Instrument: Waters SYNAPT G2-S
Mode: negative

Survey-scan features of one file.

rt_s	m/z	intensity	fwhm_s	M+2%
214	895.178	5.4e3	4	18
214	242.138	4.9e3	4	-
215	385.182	6.8e3	4	-
216	325.090	1.2e4	4	-
216	593.178	6.9e3	4	-
217	144.045	5.8e4	4	-
217	306.135	9.3e3	4	-
217	377.141	7.9e3	5	-
217	383.167	6.4e3	4	-
217	239.127	4.9e3	5	-
218	210.075	4.9e3	4	-
219	216.122	2.7e4	5	-
219	277.127	1.7e4	5	3
219	116.035	7.8e3	5	-
222	417.114	3.0e5	5	2
222	835.231	6.1e4	5	9
222	857.213	9.7e3	5	-
222	439.095	5.2e3	5	-
224	289.163	6.8e3	5	-
225	204.065	7.3e5	5	1
225	160.076	2.7e5	5	-
225	431.117	5.4e4	5	4
225	103.055	2.1e4	5	-
225	130.065	1.9e4	5	-
225	132.081	1.4e4	5	-
225	117.070	9.9e3	5	-
225	355.099	7.5e3	4	-
226	389.213	1.2e4	5	-
226	652.151	1.0e4	5	-
227	447.088	4.7e4	5	5
227	295.127	3.6e4	4	1
228	644.164	7.8e3	4	8
229	865.204	5.7e3	9	19
230	417.114	7.2e5	6	2
230	835.231	2.4e5	5	9
230	857.213	2.6e4	5	13
230	175.024	6.3e3	8	-
230	439.095	5.1e3	6	-
233	433.108	2.0e4	5	4
233	321.152	5.8e3	5	-
234	254.138	3.5e4	6	-
234	383.167	1.7e4	5	-
242	187.096	9.4e4	6	1
242	125.097	1.4e4	6	-
242	209.078	1.1e4	7	-
242	461.067	8.4e3	7	6
244	170.081	5.6e3	5	-
245	237.123	3.7e4	5	-
245	341.121	1.2e4	6	-
245	203.127	8.9e3	6	-
245	195.113	6.8e3	5	-
246	485.160	1.3e4	4	6
252	387.161	7.2e3	5	-
252	214.107	7.1e3	6	-
252	489.133	5.9e3	5	-
253	361.182	5.8e3	6	-
256	194.081	5.1e3	5	-
257	269.043	1.9e4	6	-
258	268.063	1.3e4	23	-
259	385.182	1.4e5	4	2
262	270.133	6.5e3	7	-
262	345.115	5.1e3	5	-
263	189.112	1.4e4	6	-
268	203.128	5.5e3	4	-
270	279.133	1.4e4	5	3
271	447.124	1.0e4	5	6
272	268.153	4.2e5	4	1
272	537.310	4.6e4	4	5
272	559.292	2.4e4	4	5
272	336.139	5.7e3	5	-
274	477.252	6.3e3	5	-
275	186.112	1.2e5	5	1
275	395.212	1.5e4	5	-
280	267.159	1.0e4	4	-
281	263.127	5.4e3	5	-
282	261.112	9.4e3	4	-
282	225.076	5.9e3	5	-
283	361.147	5.5e3	4	-
292	373.183	1.7e5	5	2
292	747.370	2.4e4	4	9
292	769.351	9.3e3	4	12
292	441.169	8.6e3	5	5
292	264.071	7.9e3	5	12
295	263.127	6.9e3	5	-
299	323.113	2.8e4	6	4
299	155.107	1.1e4	6	-
299	387.197	8.7e3	6	-
301	259.095	1.3e4	4	3
303	387.161	9.3e3	5	-
304	256.153	4.9e3	5	-
307	266.137	6.1e3	5	-
311	383.166	2.3e4	6	4
311	348.998	1.4e4	29	7
311	203.127	7.9e3	6	-
312	452.189	5.0e3	6	-
323	203.127	1.4e4	5	-
323	186.112	1.1e4	6	-
324	433.108	5.0e3	6	4
326	253.048	1.6e5	5	1
326	449.102	4.9e3	6	5
327	155.107	1.1e4	5	-
327	221.077	6.3e3	5	-
328	153.018	2.1e4	53	-
328	199.096	5.0e3	5	-
329	255.063	3.3e4	5	2
330	410.122	5.4e3	8	8
334	301.126	6.0e3	5	-
336	385.182	2.5e4	4	4
336	335.018	9.0e3	12	8
337	375.162	1.7e4	4	3
340	443.092	2.4e4	6	4
341	155.107	1.0e4	5	-
341	199.096	5.9e3	5	-
342	333.004	6.8e5	15	4
342	688.993	7.2e3	11	17
343	253.048	2.4e5	15	1
343	198.112	2.2e4	5	-
343	387.161	7.5e3	5	-
350	419.223	7.4e3	6	-
350	269.173	5.0e3	3	-
351	201.112	1.5e5	5	1
351	139.112	1.2e4	5	-
351	198.112	5.6e3	5	-
352	703.356	2.1e4	6	7
352	363.014	1.9e4	13	8
352	256.153	1.4e4	4	-
352	283.059	7.7e3	10	18
352	335.019	7.4e3	11	-
352	445.108	5.3e3	4	-
354	290.997	1.3e4	10	11
355	525.027	1.1e4	17	16
356	201.112	2.3e5	4	1
356	139.112	1.3e4	4	-
356	223.094	1.3e4	4	-
358	487.082	3.9e4	4	-
358	433.108	2.2e4	4	-
359	431.186	8.4e3	4	-
360	387.198	5.9e4	4	-
360	389.213	2.9e4	4	-
360	413.213	7.9e3	3	-
360	199.133	7.2e3	6	-
361	360.145	1.2e4	6	-
361	513.064	7.0e3	9	-
365	465.192	1.1e4	3	-
371	459.087	8.5e3	3	-
373	242.138	7.0e3	4	-
374	401.213	1.4e4	4	-
375	408.161	3.8e4	4	-
375	286.163	2.6e4	5	-
376	271.059	4.1e4	5	-
376	415.192	1.2e4	5	-
377	303.142	3.7e5	3	-
377	360.144	2.5e4	6	6
377	348.998	1.2e4	9	4
378	355.136	1.4e5	4	-
379	198.112	2.1e4	4	-
379	203.127	7.2e3	3	-
379	212.127	5.4e3	5	-
380	461.102	2.1e4	4	-
380	285.075	5.5e3	4	-
382	331.136	1.2e4	4	6
382	175.024	5.5e3	6	-
384	415.192	3.4e5	5	2
384	387.161	8.2e3	5	-
385	269.043	1.9e5	4	-
386	337.035	7.8e4	6	5
386	198.112	3.1e4	7	-
386	290.140	2.0e4	4	-
387	459.087	4.1e4	7	-
387	283.058	8.4e3	5	-
387	401.213	7.8e3	6	-
387	781.132	5.1e3	3	-
388	302.103	2.1e4	6	4
389	415.228	9.2e3	7	-
390	321.041	3.8e5	11	4
390	487.081	1.6e4	3	-
390	253.143	7.9e3	3	-
391	569.325	6.3e4	4	-
391	329.157	5.4e4	3	2
391	256.153	5.3e3	4	-
394	305.157	1.8e4	7	-
394	364.993	1.2e4	10	6
394	351.050	8.5e3	8	6
394	263.003	7.0e3	9	8
395	212.127	6.7e3	4	-
396	383.167	2.8e4	5	-
396	387.198	2.1e4	5	-
396	371.130	1.4e4	4	-
396	317.157	7.7e3	5	-
399	348.998	6.1e5	11	4
399	269.043	2.5e5	9	2
399	183.101	1.0e4	3	-
399	401.213	7.3e3	4	-
400	244.153	3.2e4	3	-
400	229.016	1.4e4	12	5
400	415.228	8.0e3	4	-
400	201.112	7.7e3	4	-
400	116.034	6.8e3	3	-
400	431.129	6.5e3	3	-
401	254.138	5.4e3	3	-
